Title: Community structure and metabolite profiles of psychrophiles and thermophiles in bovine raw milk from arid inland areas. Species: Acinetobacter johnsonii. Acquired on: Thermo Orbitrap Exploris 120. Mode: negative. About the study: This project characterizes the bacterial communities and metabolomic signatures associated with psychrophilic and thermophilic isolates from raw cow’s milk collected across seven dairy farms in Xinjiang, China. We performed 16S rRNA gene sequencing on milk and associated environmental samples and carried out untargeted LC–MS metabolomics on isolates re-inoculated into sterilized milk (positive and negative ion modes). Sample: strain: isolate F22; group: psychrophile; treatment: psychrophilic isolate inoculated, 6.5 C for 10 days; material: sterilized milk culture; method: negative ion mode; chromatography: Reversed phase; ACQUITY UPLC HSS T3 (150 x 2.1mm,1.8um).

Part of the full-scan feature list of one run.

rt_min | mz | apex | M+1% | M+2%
5.04 | 235.9542 | 1.7e4 | - | -
5.04 | 715.1355 | 1.6e4 | - | -
5.04 | 124.9884 | 1.2e4 | - | -
5.04 | 215.1294 | 1.0e4 | - | -
5.05 | 152.0358 | 1.1e5 | - | -
5.05 | 295.1383 | 1.5e4 | - | -
5.05 | 229.1813 | 1.2e4 | - | -
5.05 | 171.9474 | 1.0e4 | - | -
5.05 | 316.7797 | 9.7e3 | - | -
5.05 | 301.2394 | 9.6e3 | - | -
5.06 | 161.0362 | 1.9e4 | - | -
5.06 | 315.2549 | 1.8e4 | - | -
5.06 | 387.9710 | 1.4e4 | - | -
5.06 | 193.0512 | 1.1e4 | - | -
5.06 | 327.2550 | 1.1e4 | - | -
5.06 | 272.8935 | 1.1e4 | - | -
5.06 | 180.9897 | 1.3e4 | - | -
5.06 | 466.0576 | 1.2e4 | - | -
5.07 | 341.1799 | 2.5e4 | - | -
5.07 | 158.9940 | 1.3e4 | - | -
5.07 | 192.9062 | 1.1e4 | - | -
5.07 | 118.9272 | 7.2e4 | - | -
5.07 | 382.1336 | 5.0e4 | 34 | -
5.07 | 257.0354 | 2.8e4 | - | -
5.07 | 181.0148 | 2.7e4 | - | -
5.07 | 255.0818 | 1.1e4 | - | -
5.07 | 135.0316 | 9.8e3 | - | -
5.08 | 657.1526 | 3.5e4 | - | -
5.08 | 197.9036 | 2.6e4 | - | -
5.08 | 158.0099 | 1.3e4 | - | -
5.08 | 831.5979 | 1.2e4 | - | -
5.08 | 208.9614 | 1.2e4 | - | -
5.08 | 399.2761 | 1.1e4 | - | -
5.08 | 186.1142 | 1.0e4 | - | -
5.08 | 431.9783 | 9.7e3 | - | -
5.08 | 263.1660 | 1.2e5 | 17 | -
5.08 | 249.1503 | 1.1e5 | 19 | -
5.08 | 298.8805 | 1.6e4 | - | -
5.08 | 319.1924 | 1.6e4 | - | -
5.08 | 298.2476 | 1.6e4 | - | -
5.08 | 193.9115 | 1.5e4 | - | -
5.08 | 404.9812 | 1.4e4 | - | -
5.08 | 460.9574 | 1.0e4 | - | -
5.09 | 609.1350 | 4.8e4 | - | -
5.09 | 377.0709 | 1.5e4 | - | -
5.09 | 405.2323 | 1.3e4 | - | -
5.09 | 212.1045 | 1.2e4 | - | -
5.09 | 639.0018 | 9.9e3 | - | -
5.10 | 709.0605 | 1.4e4 | - | -
5.10 | 800.5470 | 1.3e4 | - | -
5.10 | 274.8906 | 1.1e4 | - | -
5.10 | 391.2529 | 9.5e3 | - | -
5.10 | 877.3740 | 5.4e4 | 37 | -
5.10 | 420.0522 | 1.3e4 | - | -
5.11 | 300.9998 | 3.4e4 | - | -
5.11 | 118.9272 | 7.1e4 | - | -
5.11 | 276.9324 | 1.9e4 | - | -
5.11 | 327.2550 | 1.1e4 | - | -
5.11 | 131.0717 | 1.1e4 | - | -
5.11 | 119.9474 | 1.1e4 | - | -
5.11 | 142.9989 | 1.1e4 | - | -
5.11 | 131.0911 | 1.0e4 | - | -
5.12 | 271.1206 | 1.3e4 | - | -
5.12 | 288.0454 | 1.3e4 | - | -
5.12 | 309.1718 | 1.2e4 | - | -
5.12 | 472.2417 | 1.2e4 | - | -
5.12 | 571.1154 | 4.9e4 | 25 | -
5.12 | 325.2029 | 1.3e4 | - | -
5.12 | 386.9541 | 1.1e4 | - | -
5.12 | 397.3700 | 1.1e4 | - | -
5.13 | 671.0414 | 4.2e4 | 35 | -
5.13 | 843.1608 | 3.6e4 | - | -
5.13 | 463.0964 | 1.5e4 | - | -
5.13 | 215.8773 | 1.2e4 | - | -
5.13 | 184.9732 | 1.1e4 | - | -
5.13 | 117.9326 | 1.0e4 | - | -
5.13 | 156.0671 | 1.0e4 | - | -
5.13 | 135.0317 | 1.0e4 | - | -
5.13 | 634.1109 | 1.8e4 | - | -
5.13 | 235.0981 | 1.5e4 | - | -
5.13 | 201.1137 | 1.3e4 | - | -
5.13 | 402.9293 | 9.9e3 | - | -
5.13 | 509.1024 | 9.6e3 | - | -
5.14 | 467.2816 | 3.1e4 | - | -
5.14 | 353.1800 | 2.2e4 | - | -
5.14 | 358.2243 | 1.8e4 | - | -
5.14 | 425.1982 | 1.5e4 | - | -
5.14 | 103.0040 | 1.3e4 | - | -
5.14 | 197.0224 | 1.3e4 | - | -
5.14 | 229.1816 | 1.2e4 | - | -
5.14 | 272.8743 | 1.1e4 | - | -
5.14 | 194.9247 | 1.1e4 | - | -
5.14 | 274.9695 | 1.1e4 | - | -
5.14 | 241.0336 | 1.0e4 | - | -
5.14 | 148.9192 | 9.7e3 | - | -
5.14 | 118.9272 | 7.7e4 | - | -
5.14 | 201.9067 | 1.9e4 | - | -
5.14 | 173.0558 | 1.2e4 | - | -
5.15 | 779.1480 | 2.2e4 | - | -
5.15 | 155.0103 | 1.9e4 | - | -
5.15 | 555.9993 | 1.4e4 | - | -
5.15 | 114.9368 | 1.2e4 | - | -
5.15 | 277.1817 | 1.1e4 | - | -
5.15 | 101.9341 | 8.2e4 | - | -
5.15 | 168.1398 | 2.2e4 | - | -
5.15 | 333.2080 | 1.7e4 | - | -
5.15 | 183.0053 | 1.5e4 | - | -
5.15 | 281.0040 | 1.2e4 | - | -
5.15 | 556.9967 | 1.1e4 | - | -
5.16 | 195.1395 | 1.5e5 | 13 | -
5.16 | 259.1669 | 4.2e4 | - | -
5.16 | 317.1404 | 3.4e4 | - | -
5.16 | 198.0049 | 1.6e4 | - | -
5.16 | 275.0544 | 1.4e4 | - | -
5.16 | 382.9889 | 1.3e4 | - | -
5.16 | 298.2478 | 1.3e4 | - | -
5.16 | 226.0657 | 1.2e4 | - | -
5.16 | 167.0354 | 1.1e4 | - | -
5.16 | 185.0097 | 1.6e4 | - | -
5.16 | 341.0959 | 6.5e4 | 23 | 37
5.16 | 658.0143 | 1.2e4 | - | -
5.16 | 187.1093 | 1.1e4 | - | -
5.16 | 258.9557 | 1.0e4 | - | -
5.17 | 368.1147 | 1.7e4 | - | -
5.17 | 355.1591 | 1.7e4 | - | -
5.17 | 223.0290 | 1.4e4 | - | -
5.17 | 143.0718 | 1.4e4 | - | -
5.17 | 472.2422 | 1.1e4 | - | -
5.17 | 216.8612 | 1.1e4 | - | -
5.17 | 391.2529 | 9.9e3 | - | -
5.17 | 114.9344 | 1.4e5 | - | -
5.17 | 535.0034 | 1.6e4 | - | -
5.17 | 361.0816 | 1.2e4 | - | -
5.17 | 230.9868 | 1.1e4 | - | -
5.17 | 341.1087 | 1.0e4 | - | -
5.17 | 149.0472 | 9.8e3 | - | -
5.18 | 556.3158 | 1.6e5 | 35 | -
5.18 | 558.3308 | 2.4e4 | - | -
5.18 | 311.1331 | 2.3e4 | - | -
5.18 | 289.1487 | 1.4e4 | - | -
5.18 | 676.2668 | 1.4e4 | - | -
5.18 | 399.2761 | 1.3e4 | - | -
5.18 | 244.9981 | 1.1e4 | - | -
5.18 | 194.9247 | 1.1e4 | - | -
5.18 | 272.8937 | 1.2e4 | - | -
5.18 | 198.9547 | 1.2e4 | - | -
5.18 | 315.2550 | 1.0e4 | - | -
5.19 | 212.0569 | 2.7e4 | - | -
5.19 | 604.3370 | 2.7e4 | - | -
5.19 | 248.0141 | 2.1e4 | - | -
5.19 | 236.9798 | 1.6e4 | - | -
5.19 | 171.0667 | 1.5e4 | - | -
5.19 | 280.2371 | 1.3e4 | - | -
5.19 | 124.9884 | 9.9e3 | - | -
5.19 | 402.9303 | 9.6e3 | - | -
5.19 | 721.1655 | 4.1e4 | - | -
5.19 | 592.2928 | 2.0e4 | - | -
5.19 | 180.0307 | 1.7e4 | - | -
5.19 | 821.0902 | 1.7e4 | - | -
5.19 | 194.9890 | 1.3e4 | - | -
5.19 | 316.7799 | 1.1e4 | - | -
5.19 | 466.0302 | 1.0e4 | - | -
5.20 | 374.2557 | 2.9e4 | - | -
5.20 | 183.0304 | 2.3e4 | - | -
5.20 | 534.0064 | 1.3e4 | - | -
5.20 | 179.0354 | 1.3e4 | - | -
5.20 | 183.1032 | 1.3e4 | - | -
5.20 | 327.0918 | 1.2e4 | - | -
5.20 | 135.0317 | 1.2e4 | - | -
5.20 | 112.0408 | 1.1e4 | - | -
5.20 | 673.1478 | 6.8e4 | 20 | -
5.20 | 544.9681 | 3.9e4 | - | -
5.20 | 323.0466 | 2.3e4 | - | -
5.20 | 397.0779 | 1.7e4 | - | -
5.20 | 208.9614 | 1.4e4 | - | -
5.20 | 197.0222 | 1.3e4 | - | -
5.20 | 405.2319 | 1.3e4 | - | -
5.20 | 175.9600 | 1.1e4 | - | -
5.21 | 298.1573 | 5.3e4 | - | -
5.21 | 773.0726 | 2.4e4 | - | -
5.21 | 241.1815 | 2.4e4 | - | -
5.21 | 377.0866 | 2.1e4 | - | -
5.21 | 226.0726 | 1.5e4 | - | -
5.21 | 183.9893 | 1.5e4 | - | -
5.21 | 193.9115 | 1.3e4 | - | -
5.21 | 297.1647 | 1.3e4 | - | -
5.21 | 907.1734 | 2.0e4 | - | -
5.21 | 139.0041 | 1.5e4 | - | -
5.21 | 318.2657 | 1.2e4 | - | -
5.21 | 429.1984 | 1.0e4 | - | -
5.22 | 213.0960 | 5.7e4 | - | -
5.22 | 505.2833 | 2.7e4 | - | -
5.22 | 349.0785 | 1.4e4 | - | -
5.22 | 447.2198 | 1.2e4 | - | -
5.22 | 483.0480 | 1.1e4 | - | -
5.22 | 285.1301 | 1.1e4 | - | -
5.22 | 118.9272 | 7.5e4 | - | -
5.22 | 116.9344 | 2.2e4 | - | -
5.22 | 193.0511 | 1.4e4 | - | -
5.22 | 212.1045 | 1.3e4 | - | -
